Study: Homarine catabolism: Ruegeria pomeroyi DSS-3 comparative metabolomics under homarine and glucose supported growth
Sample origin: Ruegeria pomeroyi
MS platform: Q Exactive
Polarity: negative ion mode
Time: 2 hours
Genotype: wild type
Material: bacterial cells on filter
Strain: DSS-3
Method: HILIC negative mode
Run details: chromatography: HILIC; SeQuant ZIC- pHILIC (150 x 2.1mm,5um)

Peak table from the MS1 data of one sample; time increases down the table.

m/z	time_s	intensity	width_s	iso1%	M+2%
107.0597	221	3.8e4	6	-	-
146.0237	221	3.7e4	9	-	-
84.9500	222	2.4e5	11	-	-
171.0667	222	1.5e5	16	-	-
186.0777	222	1.1e5	16	-	-
87.0075	222	1.1e5	34	-	-
152.0344	222	5.9e4	26	-	-
162.0777	222	5.9e4	8	-	-
117.0181	222	5.7e4	75	-	-
61.0261	222	5.3e4	14	-	-
155.0010	222	4.7e4	18	-	-
87.0188	222	4.4e4	18	-	-
140.9850	224	3.6e4	10	-	-
121.0508	225	3.8e5	4	-	-
135.0666	225	1.9e5	5	-	-
147.0666	225	1.8e5	5	-	-
157.0510	225	1.1e5	16	-	-
161.0457	225	7.2e4	18	-	-
189.0773	225	6.8e4	10	-	-
202.0728	225	6.8e4	7	-	-
165.0773	225	4.9e4	9	-	-
119.0239	225	4.4e4	12	-	-
152.0456	225	4.2e4	9	-	-
133.0589	225	4.1e4	9	-	-
173.0459	225	3.9e4	11	-	-
168.9986	226	1.1e5	25	-	-
115.0389	227	1.5e5	25	-	-
140.0094	227	5.0e4	21	-	-
265.1575	227	4.7e4	11	-	-
274.0934	227	4.3e4	20	-	-
339.2000	227	3.6e4	27	-	-
101.0596	228	1.4e5	253	-	-
61.0163	228	1.3e5	12	-	-
100.0028	228	4.3e4	20	-	-
336.8986	228	4.0e4	39	-	-
134.0462	228	3.9e4	19	-	-
148.1122	228	3.6e4	10	-	-
76.0109	229	5.2e4	61	-	-
61.0267	230	4.3e4	13	-	-
194.0755	231	8.3e4	23	-	-
80.9156	231	4.4e4	57	-	-
107.0432	233	1.7e5	7	-	-
163.0755	233	1.2e5	8	-	-
215.0920	233	6.6e4	6	-	-
165.0188	233	4.0e4	30	-	-
82.0479	234	9.8e4	50	-	-
225.0888	234	3.7e4	7	-	-
228.0696	235	3.9e4	8	-	-
61.0020	236	1.1e5	11	-	-
108.0385	236	4.1e4	7	-	-
115.0025	238	4.5e4	44	-	-
82.0398	238	4.1e5	13	-	-
310.9021	238	1.3e5	62	-	-
76.9868	238	8.0e4	13	-	-
92.0323	238	4.1e4	7	-	-
133.0396	238	3.7e4	10	-	-
232.9243	239	2.3e5	99	-	-
69.0081	239	1.2e5	10	-	-
90.0085	239	1.0e5	9	-	-
210.0782	239	6.5e4	9	-	-
98.0348	239	4.9e4	12	-	-
150.0300	239	4.4e4	7	-	-
292.8915	240	9.7e4	65	-	-
116.9274	241	4.0e5	29	-	-
173.9567	241	1.8e5	103	22	-
272.8833	241	5.9e4	32	-	-
113.0313	241	3.7e4	6	-	-
61.0359	242	9.2e4	13	-	-
133.0509	243	3.3e5	5	-	-
163.0617	243	3.1e5	5	-	-
66.0085	243	2.5e5	8	-	-
122.0349	243	2.1e5	5	-	-
101.0232	243	1.8e5	46	-	-
175.0618	243	1.7e5	7	-	-
214.0805	243	1.3e5	23	-	-
202.0727	243	9.0e4	4	-	-
161.0457	243	8.9e4	4	-	-
146.0350	243	7.5e4	7	-	-
116.0242	243	6.5e4	12	-	-
148.0619	243	6.1e4	8	-	-
126.9040	243	5.5e4	11	-	-
174.0777	243	5.0e4	12	-	-
110.0428	243	4.9e4	7	-	-
85.9983	243	4.9e4	6	-	-
160.0620	243	4.9e4	13	-	-
61.0054	243	4.4e4	16	-	-
65.9973	244	2.5e5	5	-	-
136.0506	244	2.5e5	5	-	-
107.0432	244	2.2e5	6	-	-
110.0348	244	2.0e5	10	-	-
147.0667	244	1.8e5	10	-	-
171.0668	244	1.6e5	6	-	-
108.0555	244	1.5e5	10	-	-
111.0188	244	1.3e5	17	-	-
96.0555	244	1.2e5	16	-	-
128.0090	244	6.5e4	15	-	-
192.0521	244	6.2e4	14	-	-
161.0823	244	5.6e4	13	-	-
184.0622	244	5.0e4	13	-	-
84.0191	244	5.0e4	28	-	-
126.0297	244	4.8e4	15	-	-
108.9951	245	7.4e4	44	-	-
82.9597	245	4.2e4	16	-	-
248.0798	246	6.9e4	24	-	-
61.0269	249	4.9e4	7	-	-
208.9341	249	4.6e4	32	-	-
61.0259	250	4.6e4	17	-	-
82.0286	251	3.7e5	12	-	-
159.0668	251	2.2e5	12	-	-
114.0185	251	1.3e5	20	-	-
76.9868	251	6.9e4	12	-	-
158.0715	251	5.2e4	7	-	-
185.0028	252	3.5e4	5	-	-
156.9432	253	4.1e4	18	-	-
140.9850	253	4.0e4	13	-	-
174.9540	254	1.1e5	75	-	-
171.1018	255	4.8e4	19	-	-
147.0667	256	3.8e5	4	-	-
105.0446	256	3.8e5	12	-	-
150.0664	256	3.6e5	4	-	-
131.0353	256	3.6e5	4	-	-
157.0511	256	3.0e5	4	-	-
95.0238	256	2.9e5	4	-	-
171.0669	256	2.8e5	4	-	-
130.0400	256	2.7e5	13	-	-
111.0552	256	2.4e5	9	-	-
138.0663	256	2.4e5	7	-	-
162.0664	256	2.2e5	4	-	-
177.0773	256	2.2e5	4	-	-
108.0191	256	2.2e5	4	-	-
189.0775	256	2.1e5	5	-	-
149.0459	256	2.0e5	4	-	-
202.0728	256	2.0e5	5	-	-
108.0555	256	1.9e5	4	-	-
146.0714	256	1.8e5	6	-	-
119.0239	256	1.7e5	5	-	-
121.0396	256	1.6e5	5	-	-
97.0395	256	1.6e5	10	-	-
161.0458	256	1.5e5	6	-	-
135.0554	256	1.5e5	4	-	-
160.0620	256	1.5e5	4	-	-
216.0886	256	1.5e5	5	-	-
200.0938	256	1.4e5	6	-	-
173.0824	256	1.4e5	7	-	-
190.0728	256	1.4e5	5	-	-
172.0621	256	1.4e5	5	-	-
185.0823	256	1.3e5	6	-	-
198.0779	256	1.2e5	5	-	-
133.0397	256	1.2e5	6	-	-
139.0503	256	1.2e5	5	-	-
187.0617	256	1.2e5	10	-	-
61.0168	256	1.2e5	7	-	-
152.0456	256	1.1e5	7	-	-
67.0289	256	1.1e5	25	-	-
191.0568	256	1.1e5	4	-	-
125.0345	256	1.0e5	28	-	-
174.0777	256	1.0e5	4	-	-
146.0350	256	1.0e5	8	-	-
173.0459	256	9.7e4	7	-	-
149.0824	256	9.3e4	5	-	-
174.0665	256	9.2e4	8	-	-
148.0619	256	8.9e4	8	-	-
203.0933	256	8.5e4	6	-	-
123.0189	256	8.3e4	7	-	-
158.0463	256	7.3e4	7	-	-
150.0300	256	6.8e4	8	-	-
138.0299	256	6.7e4	15	-	-
84.0272	256	6.6e4	10	-	-
98.0347	256	6.2e4	8	-	-
94.0286	256	6.2e4	22	-	-
140.0455	256	6.2e4	20	-	-
115.0501	256	6.0e4	19	-	-
164.0821	256	5.9e4	9	-	-
123.0666	256	5.7e4	9	-	-
188.0570	256	5.5e4	7	-	-
85.0395	256	5.3e4	11	-	-
61.0367	256	5.1e4	9	-	-
104.0242	256	5.1e4	8	-	-
218.1041	256	5.0e4	7	-	-
152.0344	256	4.8e4	19	-	-
211.0731	256	3.9e4	9	-	-
72.9919	257	6.3e4	6	-	-
122.9664	257	3.9e4	10	-	-
146.0238	260	3.7e4	11	-	-
294.1792	261	3.8e4	16	-	-
95.0239	265	4.0e5	4	-	-
147.0667	265	3.9e5	4	-	-
175.0618	265	3.8e5	4	-	-
130.0400	265	3.7e5	4	-	-
131.0353	265	3.4e5	4	-	-
111.0552	265	3.1e5	4	-	-
108.0192	265	3.1e5	6	-	-
61.0007	265	3.0e5	34	-	-
162.0665	265	2.9e5	4	-	-
159.0667	265	2.9e5	4	-	-
98.0236	265	2.6e5	4	-	-
177.0774	265	2.6e5	4	-	-
186.0778	265	2.5e5	4	-	-
138.0663	265	2.5e5	4	-	-
97.0395	265	2.5e5	4	-	-
149.0459	265	2.4e5	4	-	-
171.0668	265	2.4e5	5	-	-
108.0555	265	2.3e5	4	-	-
119.0239	265	2.0e5	6	-	-
172.0621	265	2.0e5	6	-	-
146.0714	265	1.9e5	4	-	-
125.0345	265	1.8e5	4	-	-
189.0775	265	1.8e5	5	-	-
69.0082	265	1.8e5	6	-	-
133.0396	265	1.6e5	6	-	-
93.0082	265	1.6e5	4	-	-
113.0345	265	1.6e5	6	-	-
200.0938	265	1.5e5	5	-	-
134.0714	265	1.5e5	6	-	-
137.0345	265	1.4e5	7	-	-
160.0508	265	1.4e5	5	-	-
127.0503	265	1.4e5	6	-	-
90.0085	265	1.4e5	19	-	-
164.0458	265	1.4e5	5	-	-
190.0728	265	1.4e5	8	-	-
165.0774	265	1.3e5	5	-	-
198.0780	265	1.3e5	5	-	-
162.0776	265	1.3e5	4	-	-
161.0823	265	1.2e5	5	-	-
98.0348	265	1.2e5	7	-	-
116.0242	265	9.9e4	11	-	-
89.0133	265	8.2e4	16	-	-
100.0028	265	4.1e4	9	-	-
165.0190	265	3.6e4	13	-	-
61.0165	266	2.2e5	5	-	-
116.0342	266	4.7e4	23	-	-
171.1018	266	3.8e4	9	-	-
474.2859	267	4.7e4	17	-	-
135.9700	267	3.7e4	7	-	-
152.0344	268	4.0e4	6	-	-
199.1698	269	1.4e5	159	-	-
313.9310	270	2.1e5	30	-	-
336.8983	270	5.1e4	9	-	-
146.9650	271	3.8e5	21	-	-
61.0165	271	1.1e5	6	-	-
61.0032	271	8.1e4	15	-	-
391.9082	271	5.1e4	23	-	-
237.9501	271	4.2e4	5	-	-
147.9620	272	1.2e5	23	-	-
61.0261	272	4.9e4	54	-	-
123.9553	272	4.2e4	62	-	-
61.0359	273	9.6e4	15	-	-
235.9533	274	3.5e5	28	-	-
180.0896	274	1.1e5	36	-	-
207.0657	274	5.7e4	28	-	-
314.9293	274	5.6e4	28	-	-
140.9851	274	4.6e4	11	-	-
63.9913	275	1.9e5	18	-	-
126.9039	275	1.3e5	17	-	-
124.9829	275	4.5e4	11	-	-
128.0091	276	4.6e4	20	-	-
61.0091	276	4.1e4	4	-	-
355.1876	276	3.7e4	8	-	-
180.0936	277	2.5e5	32	-	-
135.0966	277	1.1e5	33	-	-
236.9515	278	6.1e4	30	-	-
226.8719	278	5.2e4	67	-	-
61.0164	279	2.0e5	5	-	-
178.0804	280	1.1e5	35	-	-
146.0713	280	5.2e4	4	-	-
152.0343	280	5.0e4	6	-	-
190.0365	280	5.4e4	33	-	-
116.0243	280	3.5e4	7	-	-
93.0082	281	6.1e4	6	-	-
105.0446	283	1.3e5	11	-	-
76.0109	283	5.3e4	53	-	-
84.0191	283	4.9e4	9	-	-
261.0962	285	1.8e5	37	-	-
473.2825	285	1.3e5	235	-	-
329.0851	285	9.6e4	24	-	-
61.0142	287	5.8e4	29	-	-
152.0344	287	3.6e4	8	-	-
123.9009	289	4.7e4	30	-	-
87.0188	289	3.8e4	8	-	-
130.0400	290	3.6e5	5	-	-
146.0714	290	1.7e5	9	-	-
90.0086	290	1.6e5	5	-	-
213.0737	290	1.4e5	7	-	-
93.0082	290	1.3e5	7	-	-
133.0397	290	1.1e5	6	-	-
156.0558	290	8.5e4	8	-	-
119.0603	290	8.1e4	5	-	-
135.0302	290	6.2e4	8	-	-
173.0459	290	5.9e4	14	-	-
191.0932	290	5.4e4	11	-	-
203.0933	290	5.0e4	12	-	-
150.0299	290	4.9e4	11	-	-
158.0714	290	4.8e4	11	-	-
201.0774	290	4.7e4	10	-	-
266.0896	291	8.7e4	24	-	-
61.0169	292	1.1e5	5	-	-
135.0495	293	9.0e4	26	-	-
160.0620	293	5.7e4	12	-	-
112.0140	293	4.9e4	18	-	-
84.0272	293	3.9e4	6	-	-
214.0812	294	1.1e5	26	-	-
61.0017	295	1.2e5	8	-	-
216.0887	295	4.9e4	5	-	-
61.0270	295	4.0e4	5	-	-
265.1574	296	4.2e4	26	-	-
158.0464	297	4.3e4	10	-	-
147.0303	297	3.9e4	12	-	-
248.0798	298	5.5e4	18	-	-
135.0434	298	3.9e4	22	-	-
213.0890	299	6.2e4	9	-	-
127.0502	299	5.2e4	10	-	-
146.0237	299	4.8e4	19	-	-
236.1244	299	3.6e4	11	-	-
116.9274	300	3.4e5	19	-	-
76.9868	300	7.7e4	9	-	-
115.0025	300	4.8e4	18	-	-
164.0345	300	4.4e4	29	-	-
120.0191	300	3.8e4	8	-	-
61.0166	301	1.4e5	7	-	-
404.0335	301	4.0e4	8	-	-
337.3306	302	4.7e4	9	-	-
139.0503	302	3.6e4	9	-	-
149.0759	303	4.2e4	36	-	-
128.0091	304	5.0e4	9	-	-
61.0058	304	4.0e4	13	-	-
325.1843	304	6.5e4	121	-	-
134.0713	306	3.9e5	5	-	-
110.0348	306	3.9e5	4	-	-
162.0665	306	3.8e5	4	-	-
200.0937	306	3.8e5	7	-	-
111.0552	306	3.6e5	4	-	-
173.0824	306	3.6e5	4	-	-
108.0192	306	3.6e5	6	-	-
138.0663	306	3.3e5	4	-	-
149.0459	306	3.2e5	4	-	-
186.0778	306	3.2e5	4	-	-
189.0775	306	3.2e5	4	-	-
97.0395	306	3.1e5	4	-	-
146.0714	306	3.1e5	4	-	-
108.0555	306	3.0e5	4	-	-
161.0460	306	2.7e5	5	-	-
172.0621	306	2.7e5	6	-	-
67.0289	306	2.4e5	5	-	-
144.0558	306	2.2e5	5	-	-
174.0777	306	2.2e5	6	-	-
90.0086	306	2.2e5	5	-	-
184.0621	306	2.1e5	9	-	-
190.0727	306	2.0e5	5	-	-
198.0780	306	2.0e5	6	-	-
133.0398	306	1.9e5	4	-	-
162.0777	306	1.9e5	5	-	-
216.0887	306	1.8e5	4	-	-
96.0555	306	1.7e5	5	-	-
151.0616	306	1.7e5	6	-	-
111.0188	306	1.7e5	4	-	-
125.0345	306	1.6e5	5	-	-
113.0345	306	1.6e5	5	-	-
165.0773	306	1.4e5	7	-	-
116.0243	306	1.4e5	5	-	-
152.0457	306	1.4e5	6	-	-
140.0456	306	1.4e5	4	-	-
164.0457	306	1.4e5	4	-	-
98.0347	306	1.4e5	7	-	-
188.0928	306	1.3e5	4	-	-
161.0824	306	1.3e5	6	-	-
160.0508	306	1.3e5	4	-	-
94.0286	306	9.8e4	10	-	-
85.9983	306	9.3e4	8	-	-
146.0350	306	9.2e4	9	-	-
123.0665	306	9.1e4	9	-	-
158.0715	306	8.6e4	7	-	-
117.0182	306	7.9e4	42	-	-
138.0299	306	7.7e4	10	-	-
89.0133	306	7.4e4	12	-	-
85.0395	306	6.2e4	18	-	-
126.0297	306	4.3e4	17	-	-
152.0344	306	3.8e4	27	-	-
61.0271	307	4.1e4	10	-	-
61.0158	314	7.3e4	11	-	-
93.0001	314	5.7e4	24	-	-
268.9462	316	4.8e4	19	-	-
233.9239	316	4.0e4	44	-	-
76.9868	318	6.8e4	16	-	-
84.0443	318	4.8e4	10	-	-
116.9274	319	3.7e5	147	-	-
292.8916	320	9.0e4	58	-	-
115.0057	320	5.0e4	17	-	-
72.0079	320	4.7e4	20	-	-
138.0298	320	3.8e4	8	-	-
116.0341	320	3.7e4	17	-	-
146.0238	321	4.8e4	29	-	-
84.0191	321	4.6e4	9	-	-
159.0766	321	4.0e4	16	-	-
174.0777	322	4.0e4	5	-	-
146.0351	322	3.6e4	7	-	-
214.0810	322	1.3e5	6	-	-
311.1688	322	7.5e4	24	-	-
126.9040	323	3.9e4	16	-	-
157.0862	323	3.5e4	7	-	-
89.0232	324	1.4e5	56	-	-
